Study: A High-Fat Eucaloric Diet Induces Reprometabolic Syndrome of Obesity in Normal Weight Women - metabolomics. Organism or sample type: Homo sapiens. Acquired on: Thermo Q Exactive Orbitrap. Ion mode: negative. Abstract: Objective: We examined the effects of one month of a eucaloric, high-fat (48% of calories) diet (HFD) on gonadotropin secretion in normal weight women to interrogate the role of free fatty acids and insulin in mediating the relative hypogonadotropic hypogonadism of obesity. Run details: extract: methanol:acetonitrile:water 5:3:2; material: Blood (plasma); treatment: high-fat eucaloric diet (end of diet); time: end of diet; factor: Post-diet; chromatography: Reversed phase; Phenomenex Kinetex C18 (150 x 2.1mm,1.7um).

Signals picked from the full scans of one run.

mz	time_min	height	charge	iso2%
153.030	0.53	4.8e4	-	-
378.019	0.54	3.2e5	-	-
170.832	0.54	2.9e5	-	-
207.014	0.54	1.9e5	-	-
411.031	0.54	1.8e5	-	-
208.857	0.54	1.3e5	-	-
194.936	0.54	1.1e5	-	-
367.005	0.54	1.1e5	-	-
386.990	0.54	9.9e4	-	-
386.977	0.54	9.7e4	-	-
138.030	0.54	9.1e4	-	-
437.980	0.54	8.5e4	-	-
453.896	0.54	8.4e4	-	-
729.980	0.54	8.2e4	-	-
505.989	0.54	8.0e4	-	-
188.023	0.54	6.5e4	-	-
476.084	0.54	6.3e4	-	-
446.977	0.54	1.7e5	-	-
174.946	0.54	1.7e5	-	-
440.929	0.54	5.6e4	-	-
444.982	0.55	4.0e5	-	-
208.867	0.55	3.5e5	-	-
351.013	0.55	3.2e5	-	-
194.946	0.55	1.8e5	-	-
161.011	0.55	1.5e5	-	-
149.011	0.55	1.1e5	-	-
384.977	0.55	8.8e4	-	-
107.984	0.55	8.3e4	-	-
120.019	0.55	6.8e4	-	-
142.025	0.55	6.0e4	-	-
368.985	0.56	2.7e5	-	-
176.935	0.56	1.4e5	-	-
370.980	0.56	1.4e5	-	-
209.030	0.56	1.1e5	-	-
727.982	0.56	1.0e5	-	-
381.488	0.56	9.6e4	-	-
441.972	0.56	9.2e4	-	-
172.027	0.56	8.9e4	-	-
176.022	0.56	6.5e4	-	-
154.918	0.56	5.7e4	-	-
355.985	0.56	3.9e5	-	-
377.957	0.56	3.8e5	-	-
180.859	0.56	3.6e5	-	-
274.105	0.56	3.5e5	-	-
462.990	0.56	3.3e5	-	-
108.918	0.56	3.2e5	-	-
340.001	0.56	3.0e5	-	-
460.993	0.56	2.7e5	-	-
409.986	0.56	2.5e5	-	-
185.950	0.56	2.5e5	-	-
227.985	0.56	2.2e5	-	-
383.485	0.56	1.9e5	-	-
407.990	0.56	1.9e5	-	-
461.991	0.56	1.8e5	-	-
152.046	0.56	1.8e5	-	-
432.976	0.56	1.7e5	-	-
131.001	0.56	1.6e5	-	-
174.051	0.56	1.6e5	-	-
724.975	0.56	1.6e5	-	-
411.984	0.56	1.5e5	-	-
252.974	0.56	1.5e5	-	-
490.490	0.56	1.5e5	-	-
134.035	0.56	1.4e5	-	-
159.844	0.56	1.3e5	-	-
760.952	0.56	1.2e5	-	-
375.985	0.56	1.2e5	-	-
417.946	0.56	1.2e5	-	-
515.993	0.56	1.2e5	-	-
98.972	0.56	1.2e5	-	-
434.972	0.56	1.2e5	-	-
332.480	0.56	1.2e5	-	-
156.983	0.56	1.1e5	-	-
196.894	0.56	1.1e5	-	-
302.981	0.56	1.1e5	-	-
488.493	0.56	1.1e5	-	-
435.490	0.56	1.1e5	-	-
357.995	0.56	1.0e5	-	-
487.976	0.56	9.1e4	-	-
179.856	0.56	8.8e4	-	-
139.050	0.56	8.2e4	-	-
222.010	0.56	8.2e4	-	-
384.484	0.56	8.2e4	-	-
498.991	0.56	7.6e4	-	-
458.997	0.56	7.5e4	-	-
762.949	0.56	6.5e4	-	-
245.043	0.56	6.2e4	-	-
180.855	0.56	6.0e4	-	-
202.039	0.56	5.7e4	-	-
236.799	0.56	5.7e4	-	-
78.917	0.57	3.7e5	-	-
299.986	0.57	3.7e5	-	-
111.019	0.57	3.3e5	-	-
106.921	0.57	2.7e5	-	-
331.481	0.57	2.6e5	-	-
464.987	0.57	2.5e5	1	53
256.016	0.57	2.5e5	-	-
74.939	0.57	2.4e5	-	-
174.860	0.57	2.3e5	-	-
305.977	0.57	2.3e5	-	-
177.859	0.57	2.1e5	-	-
178.858	0.57	2.1e5	-	-
327.486	0.57	2.1e5	-	-
463.988	0.57	1.9e5	-	-
357.982	0.57	1.8e5	-	-
415.948	0.57	1.8e5	-	-
149.044	0.57	1.7e5	-	-
208.934	0.57	1.7e5	-	-
193.035	0.57	1.6e5	-	-
176.858	0.57	1.6e5	-	-
164.835	0.57	1.5e5	-	-
161.841	0.57	1.5e5	-	-
358.980	0.57	1.5e5	-	-
124.990	0.57	1.5e5	-	-
382.486	0.57	1.4e5	-	-
150.888	0.57	1.3e5	-	-
201.802	0.57	1.3e5	-	-
110.916	0.57	1.3e5	-	-
179.860	0.57	1.2e5	-	-
420.482	0.57	1.1e5	-	-
126.030	0.57	1.0e5	-	-
513.996	0.57	1.0e5	-	-
485.978	0.57	9.8e4	-	-
421.481	0.57	9.6e4	-	-
192.889	0.57	9.5e4	-	-
171.040	0.57	9.4e4	-	-
276.480	0.57	9.2e4	-	-
726.973	0.57	9.1e4	-	-
395.967	0.57	8.4e4	-	-
230.801	0.57	8.2e4	-	-
106.013	0.57	7.7e4	-	-
119.024	0.57	7.6e4	-	-
150.030	0.57	7.4e4	-	-
307.974	0.57	6.9e4	-	-
275.481	0.57	6.9e4	-	-
519.987	0.57	6.7e4	-	-
277.478	0.57	6.3e4	-	-
117.029	0.57	5.8e4	-	-
129.037	0.57	1.8e5	-	-
91.965	0.57	1.7e5	-	-
353.987	0.57	9.5e4	-	-
146.966	0.57	9.3e4	-	-
166.061	0.57	7.0e4	-	-
154.927	0.58	3.9e5	-	-
157.862	0.58	3.0e5	-	-
346.056	0.58	2.4e5	-	-
182.031	0.58	2.4e5	-	-
290.994	0.58	2.2e5	-	-
160.061	0.58	2.2e5	-	-
151.873	0.58	2.1e5	-	-
156.865	0.58	2.0e5	-	-
176.836	0.58	1.6e5	-	-
200.931	0.58	1.5e5	-	-
190.892	0.58	1.4e5	-	-
408.987	0.58	1.4e5	-	-
167.996	0.58	1.3e5	-	-
436.488	0.58	1.3e5	-	-
168.831	0.58	1.3e5	-	-
140.010	0.58	1.2e5	-	-
198.934	0.58	1.0e5	-	-
189.040	0.58	1.0e5	-	-
224.007	0.58	8.1e4	-	-
110.974	0.58	6.0e4	-	-
231.803	0.58	5.7e4	-	-
122.974	0.58	5.6e4	-	-
725.979	0.58	4.9e4	-	-
154.868	0.58	3.3e5	-	-
96.921	0.58	1.7e5	-	-
249.881	0.58	1.7e5	-	-
252.881	0.58	1.6e5	-	-
191.055	0.58	1.4e5	-	-
246.882	0.58	1.2e5	-	-
463.954	0.58	1.2e5	-	-
286.026	0.58	1.0e5	-	-
139.025	0.58	1.0e5	-	-
254.883	0.58	9.1e4	-	-
335.982	0.58	8.9e4	-	-
369.984	0.58	8.8e4	-	-
213.880	0.58	8.6e4	-	-
306.938	0.58	6.4e4	-	-
157.036	0.58	5.8e4	-	-
204.994	0.59	3.4e5	-	-
195.050	0.59	3.4e5	-	-
130.050	0.59	2.8e5	-	-
439.928	0.59	2.7e5	-	-
165.837	0.59	2.5e5	-	-
163.839	0.59	2.4e5	-	-
156.924	0.59	1.4e5	-	-
181.000	0.59	1.0e5	-	-
158.938	0.59	6.8e4	-	-
710.980	0.59	5.6e4	-	-
182.056	0.59	5.0e4	-	-
65.997	0.59	5.0e4	-	-
548.000	0.59	3.8e5	-	-
226.976	0.59	3.7e5	-	-
185.056	0.59	3.6e5	-	-
155.951	0.59	3.6e5	-	-
69.008	0.59	3.6e5	-	-
206.031	0.59	3.4e5	-	-
244.968	0.59	3.3e5	-	-
199.010	0.59	3.2e5	-	-
84.008	0.59	3.2e5	-	-
112.998	0.59	3.0e5	-	-
173.962	0.59	2.8e5	-	-
125.034	0.59	2.8e5	-	-
289.995	0.59	2.7e5	-	-
118.898	0.59	2.7e5	-	-
124.014	0.59	2.5e5	-	-
169.863	0.59	2.4e5	-	-
125.000	0.59	2.4e5	-	-
241.974	0.59	2.4e5	-	-
114.018	0.59	2.0e5	-	-
102.018	0.59	1.9e5	-	-
138.889	0.59	1.9e5	-	-
73.028	0.59	1.9e5	-	-
264.998	0.59	1.7e5	-	-
121.013	0.59	1.6e5	-	-
203.103	0.59	1.5e5	-	-
172.946	0.59	1.5e5	-	-
148.051	0.59	1.5e5	-	-
165.040	0.59	1.5e5	-	-
172.993	0.59	1.4e5	-	-
403.950	0.59	1.3e5	-	-
187.009	0.59	1.3e5	-	-
245.966	0.59	1.3e5	-	-
121.039	0.59	1.2e5	-	-
188.971	0.59	1.1e5	-	-
96.019	0.59	1.1e5	-	-
443.920	0.59	1.1e5	-	-
112.014	0.59	1.1e5	-	-
186.045	0.59	1.1e5	-	-
688.997	0.59	1.1e5	-	-
139.001	0.59	1.0e5	-	-
201.025	0.59	1.0e5	-	-
152.883	0.59	1.0e5	-	-
459.913	0.59	9.5e4	-	-
155.045	0.59	9.4e4	-	-
293.993	0.59	8.5e4	-	-
188.949	0.59	8.1e4	-	-
120.896	0.59	7.7e4	-	-
143.070	0.59	7.7e4	-	-
100.925	0.59	7.3e4	-	-
126.902	0.59	7.1e4	-	-
99.007	0.59	6.9e4	-	-
174.955	0.59	6.6e4	-	-
81.008	0.59	5.7e4	-	-
110.043	0.59	4.5e4	-	-
136.050	0.60	3.8e5	-	-
260.024	0.60	3.3e5	-	-
201.038	0.60	2.9e5	-	-
107.024	0.60	2.7e5	-	-
95.024	0.60	2.6e5	-	-
157.011	0.60	2.6e5	-	-
98.965	0.60	2.4e5	-	-
152.886	0.60	2.1e5	-	-
108.019	0.60	2.0e5	-	-
96.008	0.60	1.9e5	-	-
157.061	0.60	1.9e5	-	-
110.023	0.60	1.9e5	-	-
110.035	0.60	1.8e5	-	-
100.003	0.60	1.6e5	-	-
257.984	0.60	1.3e5	-	-
123.019	0.60	1.2e5	-	-
127.014	0.60	1.1e5	-	-
144.029	0.60	1.1e5	-	-
97.003	0.60	1.1e5	-	-
171.077	0.60	1.1e5	-	-
142.050	0.60	1.0e5	-	-
158.978	0.60	9.9e4	-	-
189.087	0.60	8.9e4	-	-
174.886	0.60	8.7e4	-	-
215.936	0.60	8.6e4	-	-
94.003	0.60	7.5e4	-	-
126.018	0.60	7.3e4	-	-
118.040	0.60	7.3e4	-	-
169.952	0.60	7.1e4	-	-
134.046	0.60	6.8e4	-	-
112.039	0.60	6.2e4	-	-
112.003	0.60	6.1e4	-	-
84.019	0.60	5.8e4	-	-
127.039	0.60	4.3e4	-	-
177.033	0.60	3.2e5	-	-
321.966	0.60	2.4e5	-	-
181.050	0.60	2.3e5	-	-
187.097	0.60	1.9e5	-	-
158.892	0.60	1.4e5	-	-
161.893	0.60	1.4e5	-	-
143.045	0.60	1.3e5	-	-
112.987	0.60	9.5e4	-	-
144.011	0.60	8.5e4	-	-
323.963	0.60	7.9e4	-	-
71.049	0.60	7.2e4	-	-
152.938	0.60	4.5e4	-	-
160.892	0.61	2.4e5	-	-
159.893	0.61	2.4e5	-	-
164.895	0.61	1.6e5	-	-
260.999	0.61	1.3e5	-	-
346.011	0.61	1.2e5	-	-
84.989	0.61	1.0e5	-	-
383.967	0.61	6.1e4	-	-
216.853	0.61	5.2e4	-	-
162.966	0.61	5.0e4	-	-
195.905	0.61	3.9e4	-	-
172.957	0.62	3.4e5	-	-
162.893	0.62	3.4e5	-	-
156.894	0.62	2.3e5	-	-
194.905	0.62	2.2e5	-	-
331.995	0.62	1.4e5	-	-
95.979	0.62	9.0e4	-	-
150.022	0.62	8.8e4	-	-
100.984	0.62	5.4e4	-	-
84.950	0.62	4.5e4	-	-
154.946	0.62	4.3e4	-	-
141.985	0.62	3.3e4	-	-
156.066	0.62	8.1e4	-	-
242.873	0.62	3.0e4	-	-
121.028	0.63	3.1e5	-	-
181.965	0.63	1.5e5	-	-
249.022	0.63	1.2e5	-	-
223.932	0.63	1.0e5	-	-
411.005	0.63	9.7e4	-	-
230.992	0.63	5.8e4	-	-
391.032	0.63	2.8e4	-	-
432.059	0.63	3.4e5	1	-
203.020	0.63	3.3e5	-	-
313.113	0.63	3.1e5	-	-
167.043	0.63	2.5e5	-	-
292.059	0.63	1.9e5	-	-
205.017	0.63	1.2e5	-	-
243.039	0.63	1.0e5	-	-
79.956	0.63	1.0e5	-	-
493.073	0.63	7.6e4	-	-
125.006	0.63	6.2e4	-	-
274.141	0.63	6.0e4	-	-
182.986	0.63	5.0e4	-	-
265.021	0.63	4.8e4	-	-
272.087	0.63	3.9e4	-	-
200.997	0.63	3.7e4	-	-
193.023	0.63	2.9e4	-	-
284.980	0.63	2.5e4	-	-
466.053	0.64	3.7e5	1	-
323.110	0.64	2.8e5	-	-
213.017	0.64	2.7e5	-	-
213.049	0.64	2.7e5	-	-
146.058	0.64	2.6e5	-	-
120.011	0.64	2.4e5	-	-
95.012	0.64	2.3e5	-	-
193.035	0.64	2.2e5	-	-
300.076	0.64	1.7e5	-	-
247.023	0.64	1.6e5	-	-
353.062	0.64	1.4e5	-	-
310.115	0.64	1.3e5	-	-
141.018	0.64	1.2e5	-	-
302.101	0.64	1.1e5	-	-
299.098	0.64	1.0e5	-	-
279.982	0.64	8.9e4	-	-
307.115	0.64	8.2e4	-	-
347.108	0.64	8.2e4	-	-
434.107	0.64	8.1e4	-	-
344.075	0.64	7.9e4	-	-
395.097	0.64	6.5e4	-	-
152.001	0.64	6.2e4	-	-
296.099	0.64	6.1e4	-	-
271.067	0.64	6.0e4	-	-
342.140	0.64	5.8e4	-	-
241.999	0.64	5.6e4	-	-
186.038	0.64	4.9e4	-	-
261.979	0.64	4.9e4	-	-
226.056	0.64	4.8e4	-	-
253.057	0.64	4.8e4	-	-
164.038	0.64	4.6e4	-	-
156.027	0.64	4.5e4	-	-
287.086	0.64	4.4e4	-	-
163.024	0.64	4.3e4	-	-
282.083	0.64	4.2e4	-	-
509.094	0.64	4.1e4	-	-
355.137	0.64	3.9e4	-	-
108.011	0.64	3.7e4	-	-
171.498	0.64	2.5e4	-	-
159.029	0.65	2.9e5	-	-
175.024	0.65	2.6e5	-	-
125.023	0.65	2.6e5	-	-
117.018	0.65	2.5e5	-	-
204.981	0.65	2.5e5	-	-
99.007	0.65	1.1e5	-	-
357.104	0.65	8.5e4	-	-
218.067	0.65	7.2e4	-	-
222.062	0.65	6.7e4	-	-
99.044	0.65	6.0e4	-	-
97.028	0.65	5.9e4	-	-
341.109	0.65	5.2e4	-	-
237.061	0.65	5.1e4	-	-
296.992	0.65	4.7e4	-	-
168.066	0.65	4.1e4	-	-
200.054	0.65	4.0e4	-	-
242.052	0.65	3.7e4	-	-
255.072	0.65	2.6e4	-	-
102.055	0.65	2.5e5	-	-
358.115	0.65	1.7e5	-	-
139.983	0.65	1.3e5	-	-
151.060	0.65	1.1e5	-	-
